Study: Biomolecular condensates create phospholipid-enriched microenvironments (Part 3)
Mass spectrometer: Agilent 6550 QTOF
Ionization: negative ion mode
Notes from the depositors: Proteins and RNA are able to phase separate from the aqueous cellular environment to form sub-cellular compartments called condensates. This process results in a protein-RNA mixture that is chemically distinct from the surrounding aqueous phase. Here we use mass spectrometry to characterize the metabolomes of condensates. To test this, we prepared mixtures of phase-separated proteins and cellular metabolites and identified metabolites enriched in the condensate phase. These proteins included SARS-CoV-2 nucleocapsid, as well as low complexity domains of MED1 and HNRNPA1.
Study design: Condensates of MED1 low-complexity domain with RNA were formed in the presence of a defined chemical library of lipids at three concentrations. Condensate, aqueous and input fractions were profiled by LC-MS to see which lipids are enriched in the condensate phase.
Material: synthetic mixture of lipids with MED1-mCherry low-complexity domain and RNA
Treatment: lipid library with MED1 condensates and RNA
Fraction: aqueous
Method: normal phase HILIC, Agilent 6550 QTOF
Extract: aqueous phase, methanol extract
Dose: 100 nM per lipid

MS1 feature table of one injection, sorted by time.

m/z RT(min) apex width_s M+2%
339.181 17.34 8.3e3 39 -
209.934 17.34 6.9e3 10 -
469.138 17.34 6.5e3 10 -
297.279 17.34 6.3e3 17 -
235.005 17.34 5.6e3 12 -
224.948 17.34 5.1e3 11 -
183.003 17.34 5.0e3 11 -
283.117 17.34 4.8e3 12 -
210.932 17.35 2.3e4 16 -
370.868 17.35 1.4e4 22 -
498.153 17.35 9.7e3 17 -
284.267 17.35 7.4e3 29 -
279.160 17.35 6.1e3 18 -
185.155 17.35 5.2e3 12 -
192.992 17.35 4.9e3 14 -
238.979 17.35 4.7e3 4 -
461.964 17.37 2.8e4 38 -
116.928 17.37 2.2e4 24 -
73.029 17.37 1.6e4 18 -
481.155 17.37 1.1e4 17 -
100.934 17.37 8.5e3 37 -
327.181 17.37 7.9e3 18 -
256.236 17.37 7.4e3 41 -
34.968 17.37 6.8e3 14 -
72.993 17.37 5.5e3 21 -
352.216 17.37 3.8e3 4 -
531.979 17.37 3.5e3 4 -
467.140 17.39 3.3e4 14 -
276.969 17.39 2.9e4 15 -
310.902 17.39 2.9e4 30 20
359.046 17.39 2.2e4 18 -
286.912 17.39 2.1e4 15 -
288.909 17.39 1.0e4 13 -
130.994 17.39 8.3e3 35 -
118.993 17.39 8.2e3 42 -
249.973 17.39 7.5e3 21 -
293.891 17.39 7.3e3 22 -
233.980 17.39 6.6e3 19 -
373.063 17.39 5.9e3 12 -
234.979 17.39 5.5e3 15 -
499.151 17.39 5.4e3 8 -
430.835 17.39 4.6e3 8 -
408.992 17.39 4.4e3 6 -
352.857 17.39 3.5e3 8 -
497.151 17.40 2.9e4 20 -
235.953 17.40 2.3e4 17 -
561.112 17.40 1.3e4 15 -
130.945 17.40 1.3e4 114 -
360.044 17.40 5.7e3 7 -
364.890 17.40 4.6e3 8 -
213.113 17.40 4.4e3 9 -
281.248 17.40 4.4e3 8 -
361.045 17.40 4.2e3 4 -
276.169 17.40 4.1e3 9 -
213.149 17.40 3.9e3 6 -
292.892 17.42 3.6e4 35 -
144.993 17.42 1.6e4 61 -
247.940 17.42 8.8e3 48 -
545.117 17.42 6.7e3 12 -
376.990 17.42 5.2e3 10 -
175.955 17.42 4.6e3 14 -
272.885 17.42 4.3e3 8 -
371.868 17.42 4.3e3 8 -
235.134 17.42 4.2e3 10 -
300.928 17.42 4.2e3 8 -
457.229 17.42 3.9e3 8 -
313.931 17.44 2.5e4 15 -
286.951 17.44 1.2e4 39 -
437.021 17.44 6.1e3 15 -
139.997 17.44 5.3e3 14 -
543.101 17.44 4.1e3 7 -
138.020 17.44 4.1e3 9 -
391.001 17.44 3.7e3 5 -
354.946 17.45 1.1e4 15 -
415.108 17.45 7.9e3 18 -
183.033 17.45 6.7e3 31 -
391.908 17.45 6.6e3 11 -
346.035 17.45 5.4e3 12 -
575.129 17.45 4.4e3 9 -
337.050 17.45 4.2e3 9 -
156.029 17.47 1.1e4 54 -
132.924 17.47 7.9e3 37 -
142.996 17.47 7.6e3 10 -
315.930 17.47 6.5e3 16 -
425.999 17.47 6.4e3 22 -
358.993 17.47 5.1e3 8 -
408.997 17.47 3.6e3 5 -
368.963 17.49 7.8e3 14 -
306.962 17.49 6.3e3 29 -
543.967 17.50 1.4e4 44 -
462.967 17.50 7.0e3 23 -
209.004 17.50 4.9e3 13 -
300.967 17.50 4.1e3 6 -
327.946 17.52 7.5e3 16 -
283.154 17.52 7.5e3 38 -
110.994 17.54 1.5e4 116 -
252.096 17.54 4.2e3 14 -
96.977 17.57 2.8e4 131 -
197.155 17.57 8.6e3 50 -
156.946 17.57 8.1e3 32 -
